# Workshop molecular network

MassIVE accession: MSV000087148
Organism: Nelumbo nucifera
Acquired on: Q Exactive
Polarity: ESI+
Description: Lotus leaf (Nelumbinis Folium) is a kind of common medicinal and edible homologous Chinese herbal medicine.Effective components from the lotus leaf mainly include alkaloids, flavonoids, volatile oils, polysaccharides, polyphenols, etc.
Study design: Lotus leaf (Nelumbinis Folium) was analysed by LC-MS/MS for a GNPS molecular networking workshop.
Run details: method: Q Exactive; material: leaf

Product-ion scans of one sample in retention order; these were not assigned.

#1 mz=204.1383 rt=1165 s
[57.0706,26]
[113.9638,43]
[115.9539,5]
[116.0528,5]
[116.9518,10]
[121.9577,20]
[123.9547,8]
[128.9506,6]
[131.9742,8]
[139.9818,15]
[149.0232,100]
[180.9553,6]
[202.2440,64]
[204.1379,67]

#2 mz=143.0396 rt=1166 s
[56.9655,10]
[60.9871,4]
[61.0079,4]
[70.0131,38]
[78.9976,4]
[79.0183,100]
[84.9601,5]
[86.0261,2]
[88.0235,34]
[97.0079,3]
[102.0133,10]
[120.0236,43]
[121.9661,6]
[122.0193,2]

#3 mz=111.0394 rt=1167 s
[56.9655,4]
[70.9584,3]
[71.0609,3]
[72.9375,5]
[77.9993,19]
[79.0182,3]
[86.0066,3]
[87.0044,100]
[88.0046,20]
[89.0021,8]
[96.0096,9]
[97.0098,8]
[98.0075,5]
[100.0112,2]

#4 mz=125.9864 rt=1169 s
[56.9655,3]
[60.9584,10]
[71.9524,2]
[72.0095,6]
[81.0148,28]
[81.0703,2]
[83.0133,5]
[84.0159,2]
[84.9601,100]
[90.0200,13]
[92.0185,2]
[102.9705,6]
[109.1014,3]
[124.0393,3]

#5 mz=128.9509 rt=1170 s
[55.9351,4]
[57.0706,9]
[77.9992,20]
[78.9975,5]
[83.0861,3]
[84.0811,3]
[85.1015,5]
[86.0068,5]
[87.0044,100]
[96.0096,7]
[97.0079,3]
[111.9686,3]
[113.9638,39]
[128.9508,6]

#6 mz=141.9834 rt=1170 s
[56.9655,12]
[60.9584,2]
[60.9871,5]
[61.0079,4]
[70.0131,38]
[78.9975,5]
[79.0183,100]
[86.0261,1]
[88.0235,35]
[97.0079,3]
[102.0132,12]
[116.9722,2]
[118.9675,2]
[120.0236,52]

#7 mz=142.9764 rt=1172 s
[56.9655,11]
[60.9583,2]
[60.9871,4]
[61.0078,3]
[70.0131,35]
[78.9976,4]
[79.0183,100]
[84.9601,6]
[86.0261,2]
[88.0235,32]
[97.0078,3]
[102.0132,9]
[120.0236,44]
[121.9661,4]

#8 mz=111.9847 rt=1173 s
[56.9655,7]
[69.0703,4]
[70.9584,6]
[71.0609,6]
[72.9377,10]
[77.9992,19]
[79.0185,6]
[87.0044,100]
[88.0045,37]
[88.0235,6]
[89.0019,18]
[96.0096,7]
[97.0097,14]
[98.0072,7]

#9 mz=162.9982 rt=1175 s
[80.9317,3]
[82.0142,52]
[84.9600,4]
[100.0246,100]
[105.0337,5]
[118.0350,21]
[121.9578,25]
[123.0401,11]
[123.9548,7]
[138.0338,7]
[139.9819,11]
[140.9724,3]
[141.9705,3]
[161.0959,4]

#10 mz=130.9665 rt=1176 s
[57.0706,10]
[72.9376,6]
[77.9992,18]
[87.0044,100]
[88.0046,77]
[88.0235,11]
[89.0023,27]
[89.9403,5]
[96.0096,9]
[97.0098,30]
[98.0075,11]
[113.9638,41]
[115.9641,19]
[117.9594,6]

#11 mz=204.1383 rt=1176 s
[57.0706,27]
[101.9499,5]
[113.9638,48]
[116.0529,6]
[116.9519,9]
[121.9578,21]
[123.9549,10]
[128.9508,7]
[131.9743,9]
[139.9820,13]
[141.9697,5]
[149.0231,100]
[202.2439,63]
[204.1380,72]

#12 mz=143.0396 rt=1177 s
[56.9655,11]
[60.9584,2]
[60.9871,5]
[61.0079,4]
[70.0131,37]
[78.9977,4]
[79.0183,100]
[84.9601,5]
[88.0235,33]
[97.0079,3]
[102.0133,11]
[120.0236,46]
[121.9662,7]
[122.0192,3]

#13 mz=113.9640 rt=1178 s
[62.0244,9]
[69.0705,3]
[71.0297,100]
[72.0284,12]
[72.9377,26]
[80.0349,15]
[81.9963,9]
[82.9947,5]
[83.0382,3]
[89.0022,6]
[91.0015,37]
[91.9999,22]
[98.0074,3]
[100.0247,3]

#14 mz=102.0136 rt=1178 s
[56.9655,100]
[58.0659,3]
[60.0451,17]
[60.9582,1]
[61.0081,3]
[61.0403,2]
[70.0132,24]
[79.0184,55]
[88.0235,17]

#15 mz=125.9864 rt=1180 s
[56.9654,4]
[60.9584,9]
[71.9524,2]
[72.0096,7]
[74.0079,2]
[81.0148,24]
[81.0704,2]
[83.0132,4]
[84.0159,2]
[84.9601,100]
[90.0199,11]
[102.9705,5]
[109.1012,2]
[124.0393,2]

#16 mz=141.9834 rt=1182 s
[56.9655,12]
[60.9584,2]
[60.9871,4]
[61.0079,4]
[70.0131,41]
[78.9975,4]
[79.0183,100]
[86.0261,2]
[88.0235,33]
[97.0078,3]
[102.0133,11]
[116.9721,2]
[118.9675,2]
[120.0236,48]

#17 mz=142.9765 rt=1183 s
[56.9655,10]
[60.9584,2]
[60.9871,4]
[61.0079,3]
[70.0131,37]
[78.9975,4]
[79.0183,100]
[84.9601,5]
[86.0261,3]
[88.0235,33]
[97.0079,3]
[102.0133,8]
[120.0236,42]
[121.9661,4]

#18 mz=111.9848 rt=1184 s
[56.9655,6]
[70.9584,6]
[71.0609,6]
[72.9377,10]
[77.9992,17]
[79.0184,6]
[87.0044,100]
[88.0046,41]
[89.0018,16]
[90.0010,4]
[90.9482,3]
[96.0096,10]
[97.0098,15]
[98.0073,6]

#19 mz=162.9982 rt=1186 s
[80.9317,3]
[82.0142,51]
[84.9600,3]
[100.0247,100]
[105.0338,4]
[118.0350,21]
[121.9578,24]
[123.0401,11]
[123.9548,7]
[138.0342,7]
[139.9820,10]
[140.9720,3]
[141.0506,3]
[161.0961,3]

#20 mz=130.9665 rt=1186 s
[57.0706,8]
[72.9376,5]
[77.9992,18]
[79.0184,6]
[87.0044,100]
[88.0046,80]
[88.0235,12]
[89.0023,32]
[96.0097,7]
[97.0098,30]
[98.0075,9]
[113.9638,36]
[115.9642,17]
[117.9595,5]

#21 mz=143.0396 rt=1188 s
[56.9655,10]
[60.9584,2]
[60.9872,4]
[61.0079,4]
[70.0132,36]
[78.9976,4]
[79.0184,100]
[84.9601,5]
[88.0236,34]
[97.0079,3]
[102.0133,9]
[120.0236,42]
[121.9662,6]
[122.0194,3]

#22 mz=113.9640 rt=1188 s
[62.0245,10]
[69.0705,3]
[71.0297,100]
[72.0284,13]
[72.9377,20]
[74.0606,3]
[80.0349,13]
[81.9963,8]
[82.9948,6]
[89.0020,6]
[90.9480,3]
[91.0015,35]
[91.9999,20]
[98.0077,3]

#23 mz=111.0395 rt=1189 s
[56.9654,4]
[70.9584,3]
[71.0610,3]
[72.9377,4]
[77.9992,19]
[79.0184,3]
[87.0044,100]
[88.0046,22]
[88.0235,3]
[89.0020,10]
[96.0097,9]
[97.0098,9]
[98.0075,4]
[100.0116,3]

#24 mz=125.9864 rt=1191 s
[56.9655,3]
[60.9584,8]
[71.9524,2]
[72.0096,7]
[81.0148,26]
[81.0703,2]
[83.0132,4]
[84.9601,100]
[90.0200,12]
[92.0186,1]
[102.0222,2]
[102.9705,5]
[109.1013,2]
[124.0391,2]

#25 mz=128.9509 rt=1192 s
[55.9351,5]
[57.0706,9]
[77.9992,17]
[78.9975,5]
[83.0859,3]
[84.0812,3]
[85.0073,4]
[85.1016,5]
[86.0068,7]
[87.0044,100]
[96.0097,7]
[97.0077,4]
[113.9638,36]
[128.9507,6]

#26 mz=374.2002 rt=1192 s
[66.9829,5]
[84.9601,6]
[87.0441,5]
[95.0856,5]
[315.1627,90]
[316.1652,21]
[329.1207,6]
[332.1407,5]
[333.1740,100]
[334.1761,17]
[335.1884,10]
[343.3072,6]
[351.1826,19]
[352.9127,5]

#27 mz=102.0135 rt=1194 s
[56.9655,100]
[58.0658,3]
[60.0451,18]
[61.0079,2]
[61.0403,3]
[70.0132,24]
[79.0184,55]
[88.0236,18]

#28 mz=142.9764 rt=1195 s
[56.9655,11]
[60.9583,2]
[60.9871,4]
[61.0079,3]
[70.0131,36]
[78.9976,4]
[79.0183,100]
[84.9601,6]
[86.0261,2]
[88.0235,33]
[97.0079,4]
[102.0132,9]
[120.0236,50]
[121.9661,5]

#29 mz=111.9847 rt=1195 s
[56.9655,6]
[69.0704,4]
[70.9584,6]
[71.0610,7]
[72.9377,8]
[77.9992,19]
[79.0184,6]
[87.0044,100]
[88.0046,36]
[89.0022,18]
[91.0014,3]
[96.0096,8]
[97.0098,17]
[98.0074,7]

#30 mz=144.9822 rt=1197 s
[56.9655,14]
[62.9297,6]
[70.0131,34]
[73.0290,8]
[78.9976,6]
[79.0184,100]
[81.0147,8]
[84.9601,9]
[88.0235,38]
[102.0132,8]
[103.9557,6]
[120.0236,44]
[121.9662,37]
[122.0192,24]

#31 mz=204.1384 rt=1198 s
[57.0706,29]
[113.9638,48]
[116.0527,5]
[116.9517,11]
[121.9578,23]
[123.9547,10]
[128.9505,5]
[131.9744,10]
[139.9818,13]
[141.9700,6]
[149.0232,100]
[180.9558,7]
[202.2440,58]
[204.1378,71]

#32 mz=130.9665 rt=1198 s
[57.0706,10]
[72.9376,6]
[77.9993,16]
[78.9995,5]
[87.0045,100]
[88.0046,89]
[88.0235,12]
[89.0023,30]
[96.0097,8]
[97.0098,33]
[98.0076,12]
[113.9638,39]
[115.9642,21]
[117.9596,6]

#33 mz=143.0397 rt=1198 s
[56.9655,10]
[60.9871,4]
[61.0079,4]
[70.0131,39]
[78.9977,4]
[79.0183,100]
[84.9601,5]
[86.0261,2]
[88.0235,35]
[97.0078,3]
[102.0132,9]
[120.0236,42]
[121.9661,6]
[122.0193,2]

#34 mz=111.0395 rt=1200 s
[56.9655,4]
[69.0706,2]
[71.0610,3]
[72.9377,5]
[77.9992,17]
[79.0184,4]
[86.0069,3]
[87.0045,100]
[88.0046,25]
[89.0020,10]
[96.0097,9]
[97.0098,8]
[98.0076,4]
[100.0114,2]

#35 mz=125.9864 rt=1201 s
[56.9655,3]
[60.9584,10]
[71.9525,2]
[72.0096,7]
[81.0148,26]
[81.0705,2]
[83.0132,4]
[84.9601,100]
[90.0200,11]
[92.0185,2]
[102.0222,2]
[102.9705,6]
[109.1014,2]
[124.0394,2]

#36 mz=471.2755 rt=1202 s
[63.9437,1]
[138.8402,1]
[150.9278,1]
[212.1180,53]
[212.1383,2]
[213.1219,9]
[217.9458,2]
[219.1737,4]
[260.1642,100]
[261.1677,19]
[337.6730,1]
[404.6528,1]

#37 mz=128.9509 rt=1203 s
[55.9351,4]
[57.0706,9]
[77.9993,19]
[78.9976,4]
[83.0860,3]
[84.0811,3]
[85.0072,4]
[85.1016,5]
[86.0069,6]
[87.0044,100]
[96.0096,8]
[97.0079,4]
[113.9638,40]
[128.9506,5]

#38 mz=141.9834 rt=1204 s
[56.9655,11]
[60.9583,2]
[60.9871,4]
[61.0079,4]
[70.0131,40]
[78.9975,4]
[79.0183,100]
[86.0261,2]
[88.0235,34]
[97.0079,3]
[102.0132,11]
[116.9721,2]
[118.9674,2]
[120.0236,46]

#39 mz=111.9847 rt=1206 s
[56.9655,7]
[70.9585,5]
[71.0610,6]
[72.9377,12]
[77.9992,19]
[79.0184,5]
[87.0044,100]
[88.0046,40]
[89.0020,21]
[91.0014,3]
[96.0095,10]
[97.0098,15]
[98.0075,10]
[100.0116,3]

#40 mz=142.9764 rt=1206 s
[56.9655,11]
[60.9583,2]
[60.9871,4]
[61.0079,3]
[70.0131,37]
[78.9976,4]
[79.0183,100]
[84.9601,5]
[86.0261,2]
[88.0235,34]
[97.0079,3]
[102.0133,9]
[120.0236,45]
[121.9662,4]

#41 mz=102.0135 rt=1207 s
[56.9655,100]
[58.0658,3]
[58.9614,1]
[60.0451,16]
[61.0080,3]
[61.0403,3]
[70.0132,22]
[79.0184,48]
[88.0236,17]

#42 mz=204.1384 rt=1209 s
[57.0706,25]
[113.9638,48]
[116.0527,5]
[116.9518,10]
[121.9579,22]
[123.9548,9]
[128.9510,8]
[131.9743,7]
[139.9820,14]
[141.9698,5]
[149.0231,100]
[180.9556,7]
[202.2439,58]
[204.1378,72]

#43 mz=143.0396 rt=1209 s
[56.9655,10]
[60.9583,2]
[60.9871,4]
[61.0079,3]
[70.0131,40]
[78.9976,4]
[79.0183,100]
[84.9601,5]
[88.0235,36]
[97.0079,3]
[102.0132,9]
[120.0236,42]
[121.9661,5]
[122.0194,3]

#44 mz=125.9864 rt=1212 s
[56.9655,4]
[60.9584,11]
[71.9525,2]
[72.0096,9]
[81.0147,27]
[81.0702,2]
[83.0133,4]
[84.0155,2]
[84.9601,100]
[90.0200,14]
[92.0186,3]
[102.9706,5]
[109.1016,2]
[124.0395,3]

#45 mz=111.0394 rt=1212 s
[56.9655,4]
[67.0548,3]
[69.0705,2]
[71.0610,4]
[72.9376,5]
[77.9992,18]
[79.0183,2]
[87.0045,100]
[88.0046,23]
[89.0020,9]
[96.0096,9]
[97.0098,10]
[98.0073,3]
[100.0115,2]

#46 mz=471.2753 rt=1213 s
[212.0968,1]
[212.1178,56]
[213.1212,9]
[219.1741,2]
[260.1639,100]
[261.1672,16]
[310.2155,1]

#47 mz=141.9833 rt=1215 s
[56.9655,12]
[60.9583,2]
[60.9871,4]
[61.0079,3]
[70.0131,38]
[78.9976,4]
[79.0183,100]
[86.0261,2]
[88.0235,35]
[97.0078,2]
[102.0132,9]
[116.9720,2]
[118.9674,2]
[120.0236,42]

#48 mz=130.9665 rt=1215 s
[57.0706,9]
[72.9377,6]
[77.9992,19]
[78.9995,5]
[87.0044,100]
[88.0046,84]
[88.0234,13]
[89.0023,33]
[96.0097,8]
[97.0098,32]
[98.0075,13]
[113.9637,39]
[115.9641,20]
[117.9596,8]

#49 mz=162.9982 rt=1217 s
[80.9317,3]
[82.0142,51]
[100.0246,100]
[105.0338,4]
[118.0350,22]
[121.9578,22]
[123.0401,9]
[123.9548,6]
[138.0339,6]
[139.9818,8]
[140.9721,3]
[141.0508,3]
[141.9702,3]
[161.0957,3]

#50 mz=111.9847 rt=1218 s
[56.9655,8]
[70.9584,6]
[71.0610,7]
[72.9376,9]
[77.9992,17]
[79.0183,5]
[87.0044,100]
[88.0046,39]
[89.0022,22]
[90.9480,3]
[91.0014,3]
[96.0095,9]
[97.0098,14]
[98.0073,6]

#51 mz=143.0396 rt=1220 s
[56.9655,11]
[60.9583,2]
[60.9871,4]
[61.0079,4]
[70.0131,41]
[78.9976,4]
[79.0183,100]
[84.9601,5]
[88.0235,34]
[97.0078,3]
[102.0133,9]
[120.0236,39]
[121.9661,6]
[122.0193,2]

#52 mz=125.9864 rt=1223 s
[56.9655,3]
[60.9584,10]
[64.9553,2]
[71.9525,2]
[72.0096,8]
[81.0148,27]
[81.0703,3]
[83.0132,6]
[84.9601,100]
[90.0200,11]
[92.0183,3]
[102.9705,5]
[109.1016,2]
[124.0393,3]

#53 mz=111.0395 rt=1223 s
[56.9655,3]
[70.9583,2]
[71.0610,4]
[72.9376,4]
[77.9992,18]
[79.0182,2]
[87.0044,100]
[88.0046,23]
[88.0234,3]
[89.0020,9]
[96.0097,9]
[97.0099,9]
[98.0076,4]
[100.0115,2]

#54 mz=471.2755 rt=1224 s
[212.1179,51]
[212.1386,2]
[213.1205,8]
[219.1740,4]
[234.1843,2]
[253.1259,1]
[260.1640,100]
[261.1675,20]
[310.2142,2]
[316.9005,1]
[432.8147,1]
[445.9418,1]

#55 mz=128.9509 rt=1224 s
[55.9351,3]
[57.0706,10]
[77.9992,18]
[78.9975,5]
[83.0861,4]
[85.0072,4]
[85.1016,5]
[86.0067,7]
[87.0044,100]
[96.0096,7]
[97.0078,4]
[111.9684,3]
[113.9638,37]
[128.9507,5]

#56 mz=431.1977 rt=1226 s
[94.0652,1]
[195.0908,1]
[212.1178,86]
[213.1212,15]
[219.1739,100]
[220.0865,8]
[220.1773,19]
[221.0894,1]
[221.1802,2]
[237.1136,3]
[313.1439,4]
[431.1972,56]

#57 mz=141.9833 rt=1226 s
[56.9655,12]
[60.9584,2]
[60.9871,4]
[61.0079,4]
[70.0131,38]
[78.9976,4]
[79.0183,100]
[86.0261,2]
[88.0235,34]
[97.0079,2]
[102.0132,9]
[116.9720,2]
[118.9675,2]
[120.0236,40]

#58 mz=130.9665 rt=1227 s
[57.0706,9]
[72.9376,6]
[77.9992,19]
[79.0184,7]
[87.0045,100]
[88.0047,91]
[88.0235,14]
[89.0023,36]
[96.0097,9]
[97.0098,38]
[98.0075,12]
[113.9638,39]
[115.9642,22]
[117.9596,7]

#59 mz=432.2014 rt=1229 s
[89.0602,3]
[195.0914,2]
[212.1178,85]
[213.1213,24]
[219.1739,100]
[220.0865,27]
[220.1772,30]
[221.0894,5]
[221.1794,3]
[237.1130,7]
[313.1440,17]
[314.1470,4]
[430.2847,11]
[432.2001,67]

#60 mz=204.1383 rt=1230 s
[57.0706,24]
[113.9638,47]
[116.0527,4]
[116.9517,9]
[121.9578,20]
[123.9548,7]
[128.9505,6]
[131.9740,8]
[139.9817,10]
[141.9703,6]
[149.0231,100]
[180.9562,8]
[202.2440,55]
[204.1379,65]

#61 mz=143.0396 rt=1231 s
[56.9655,10]
[60.9871,4]
[61.0079,4]
[70.0131,38]
[78.9977,4]
[79.0183,100]
[84.9601,5]
[86.0261,2]
[88.0235,34]
[97.0079,3]
[102.0132,9]
[120.0236,41]
[121.9661,6]
[122.0192,3]

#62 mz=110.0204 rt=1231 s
[56.9655,3]
[67.0549,3]
[69.0705,2]
[72.9377,4]
[77.9992,19]
[79.0184,3]
[86.0068,4]
[87.0044,100]
[88.0046,23]
[94.0121,2]
[96.0096,10]
[97.0099,8]
[100.0114,2]
[108.0809,1]

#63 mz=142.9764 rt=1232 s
[56.9655,10]
[60.9584,2]
[60.9871,4]
[61.0079,3]
[70.0131,37]
[78.9976,4]
[79.0183,100]
[84.9601,5]
[86.0261,2]
[88.0235,33]
[97.0078,3]
[102.0132,8]
[120.0236,42]
[121.9661,4]

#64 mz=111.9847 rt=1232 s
[56.9655,7]
[70.9584,5]
[71.0609,10]
[72.9377,10]
[77.9992,19]
[79.0182,4]
[87.0045,100]
[88.0046,44]
[89.0021,22]
[90.0011,4]
[91.0013,4]
[96.0096,10]
[97.0098,18]
[98.0072,6]

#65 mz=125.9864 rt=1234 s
[56.9655,3]
[60.9583,12]
[71.9524,2]
[72.0096,9]
[81.0148,34]
[81.0703,3]
[83.0132,5]
[84.0154,3]
[84.9601,100]
[90.0199,14]
[92.0183,3]
[102.9706,6]
[109.1013,3]
[124.0394,3]

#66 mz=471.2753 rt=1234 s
[93.0702,1]
[94.0656,2]
[95.0487,1]
[119.0601,1]
[162.8323,1]
[212.1178,57]
[212.1385,2]
[213.1213,8]
[219.1735,7]
[260.1640,100]
[261.1671,16]
[369.3530,2]
[392.7546,1]
[402.4083,1]

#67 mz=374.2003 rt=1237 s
[84.9600,6]
[87.0444,6]
[315.1626,100]
[316.1652,16]
[322.0844,4]
[331.1307,7]
[333.1736,90]
[334.1779,19]
[335.1880,6]
[343.0797,10]
[351.1827,20]
[352.1865,4]
[356.1877,5]
[364.1369,5]

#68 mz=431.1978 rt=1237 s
[89.0599,1]
[195.0914,2]
[212.1178,87]
[213.1212,15]
[219.1739,100]
[220.0865,11]
[220.1774,19]
[221.0897,2]
[221.1811,2]
[237.1124,4]
[313.1443,7]
[314.1478,2]
[429.2718,5]
[431.1973,81]

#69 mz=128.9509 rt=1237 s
[55.9351,3]
[57.0706,9]
[77.9992,18]
[78.9976,3]
[83.0860,3]
[84.0813,3]
[85.0071,4]
[85.1015,6]
[86.0068,7]
[87.0044,100]
[96.0096,7]
[97.0079,3]
[113.9638,35]
[128.9507,4]

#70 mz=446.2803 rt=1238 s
[71.0860,2]
[73.0472,4]
[91.0581,2]
[149.0235,4]
[179.1062,20]
[212.1178,100]
[212.1386,3]
[213.1209,14]
[216.1442,2]
[219.1731,3]
[390.2170,13]
[391.2189,5]
[428.2673,2]
[444.2724,2]

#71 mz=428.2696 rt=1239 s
[178.1225,1]
[195.0917,3]
[212.1178,93]
[219.1739,100]
[234.1848,41]
[235.1879,6]
[310.2154,1]
[335.2116,2]
[345.1837,2]
[428.2690,96]

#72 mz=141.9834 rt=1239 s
[56.9655,12]
[60.9584,2]
[60.9871,3]
[61.0079,4]
[70.0131,39]
[78.9976,4]
[79.0183,100]
[86.0261,2]
[88.0235,35]
[97.0078,3]
[102.0133,9]
[116.9721,2]
[118.9674,2]
[120.0236,40]

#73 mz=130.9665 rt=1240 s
[57.0706,9]
[77.9992,22]
[78.9990,5]
[79.0184,8]
[87.0044,88]
[88.0046,100]
[88.0235,14]
[89.0023,31]
[96.0096,7]
[97.0098,40]
[98.0075,11]
[113.9637,40]
[115.9641,24]
[117.9595,9]

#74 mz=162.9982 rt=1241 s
[80.9316,3]
[82.0142,49]
[100.0246,100]
[105.0337,6]
[118.0350,23]
[121.0647,3]
[121.9578,24]
[123.0403,10]
[123.9548,6]
[138.0340,6]
[139.9681,3]
[139.9818,9]
[140.9721,3]
[161.0959,3]

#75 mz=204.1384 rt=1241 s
[57.0706,25]
[113.9638,42]
[116.0528,5]
[116.9517,10]
[121.9578,22]
[123.9549,10]
[128.9505,5]
[131.9742,9]
[139.9817,12]
[141.9696,5]
[149.0231,100]
[180.9558,7]
[202.2439,51]
[204.1378,69]

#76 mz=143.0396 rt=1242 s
[56.9655,10]
[60.9872,4]
[61.0079,4]
[70.0131,39]
[78.9976,3]
[79.0183,100]
[84.9601,5]
[88.0235,33]
[97.0079,2]
[102.0133,9]
[118.9675,2]
[120.0236,37]
[121.9662,6]
[122.0192,3]

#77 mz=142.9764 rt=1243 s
[56.9655,11]
[60.9583,2]
[60.9871,3]
[61.0079,3]
[70.0131,37]
[78.9976,4]
[79.0183,100]
[84.9601,4]
[86.0260,2]
[88.0235,34]
[97.0078,3]
[102.0132,8]
[120.0236,39]
[121.9662,4]

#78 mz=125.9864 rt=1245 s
[56.9655,3]
[60.9584,9]
[64.9553,1]
[71.9524,2]
[72.0096,7]
[81.0148,27]
[81.0704,3]
[83.0132,4]
[84.9601,100]
[90.0200,13]
[92.0184,2]
[102.9706,5]
[109.1012,2]
[124.0392,3]

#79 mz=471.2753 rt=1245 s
[94.0652,2]
[95.0860,2]
[95.1277,2]
[212.1178,64]
[212.1386,2]
[213.1208,8]
[214.1243,2]
[219.1738,5]
[260.1639,100]
[261.1677,20]
[310.2164,2]
[336.2027,2]
[406.9561,2]
[453.2455,2]

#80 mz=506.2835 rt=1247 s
[95.0858,2]
[134.0722,5]
[171.0444,2]
[211.1105,6]
[212.1178,100]
[212.1386,4]
[213.1209,13]
[226.1224,11]
[307.2311,2]
[327.1441,3]
[344.1747,18]
[345.1819,41]
[346.1841,6]
[377.1728,5]

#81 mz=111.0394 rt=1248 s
[56.9655,4]
[70.9585,3]
[71.0610,4]
[72.9377,5]
[77.9992,19]
[79.0183,2]
[86.0069,3]
[87.0044,100]
[88.0046,26]
[89.0020,10]
[96.0096,9]
[97.0098,9]
[98.0075,3]
[100.0112,3]

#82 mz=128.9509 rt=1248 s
[55.9351,4]
[57.0706,9]
[77.9993,18]
[78.9976,4]
[83.0859,3]
[84.0812,3]
[85.0072,4]
[85.1016,5]
[86.0068,8]
[87.0044,100]
[96.0096,9]
[97.0077,3]
[113.9638,37]
[128.9506,5]

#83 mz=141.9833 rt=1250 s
[56.9655,12]
[60.9583,2]
[60.9871,4]
[61.0078,4]
[70.0131,40]
[78.9975,4]
[79.0183,100]
[86.0261,2]
[88.0235,34]
[97.0078,3]
[102.0132,9]
[116.9721,2]
[118.9674,2]
[120.0236,40]

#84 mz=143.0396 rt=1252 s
[56.9655,10]
[60.9871,4]
[61.0079,3]
[70.0131,39]
[78.9975,3]
[79.0183,100]
[84.9601,4]
[88.0235,34]
[97.0078,3]
[102.0132,8]
[118.9675,2]
[120.0236,36]
[121.9661,5]
[122.0192,3]

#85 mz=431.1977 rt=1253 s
[69.0341,2]
[89.0601,2]
[212.1178,90]
[213.1211,16]
[219.1739,100]
[220.0866,8]
[220.1774,18]
[221.0903,1]
[221.1810,2]
[237.1138,2]
[313.1449,5]
[314.1459,2]
[429.2723,3]
[431.1972,55]

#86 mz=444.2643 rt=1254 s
[69.0337,3]
[89.0599,4]
[91.0578,3]
[212.1177,56]
[213.1208,6]
[219.1740,8]
[226.0968,3]
[232.9274,4]
[233.1533,100]
[233.1766,5]
[234.1567,16]
[308.1996,6]
[359.0280,4]
[444.2636,4]

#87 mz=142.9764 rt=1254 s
[56.9655,11]
[60.9583,2]
[60.9871,3]
[61.0078,3]
[70.0131,38]
[78.9976,4]
[79.0183,100]
[84.9601,4]
[88.0235,34]
[97.0079,3]
[102.0132,8]
[118.9673,2]
[120.0236,41]
[121.9661,4]

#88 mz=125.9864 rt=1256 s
[56.9655,4]
[60.9583,11]
[71.9525,2]
[72.0095,9]
[81.0148,34]
[81.0703,2]
[83.0132,6]
[84.0154,2]
[84.9601,100]
[90.0200,14]
[92.0184,3]
[102.9706,5]
[109.1012,3]
[124.0392,3]

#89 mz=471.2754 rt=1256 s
[56.9262,2]
[119.9736,2]
[146.1065,2]
[195.0901,2]
[212.1178,60]
[213.1207,7]
[219.1740,6]
[234.1837,3]
[260.1349,2]
[260.1639,100]
[261.1674,21]
[352.1900,2]
[420.4971,2]
[429.1189,3]

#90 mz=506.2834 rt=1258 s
[81.0698,2]
[134.0727,7]
[211.1101,3]
[211.9287,2]
[212.1178,100]
[213.1209,13]
[219.1732,2]
[226.1219,11]
[286.7132,2]
[290.0300,2]
[344.1759,14]
[345.1819,31]
[346.1865,10]
[377.1726,3]

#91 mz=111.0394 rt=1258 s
[56.9655,3]
[67.0549,2]
[70.9583,3]
[71.0609,4]
[72.9376,4]
[77.9992,16]
[79.0183,3]
[87.0044,100]
[88.0046,25]
[89.0018,8]
[96.0096,10]
[97.0098,11]
[98.0075,5]
[100.0112,3]
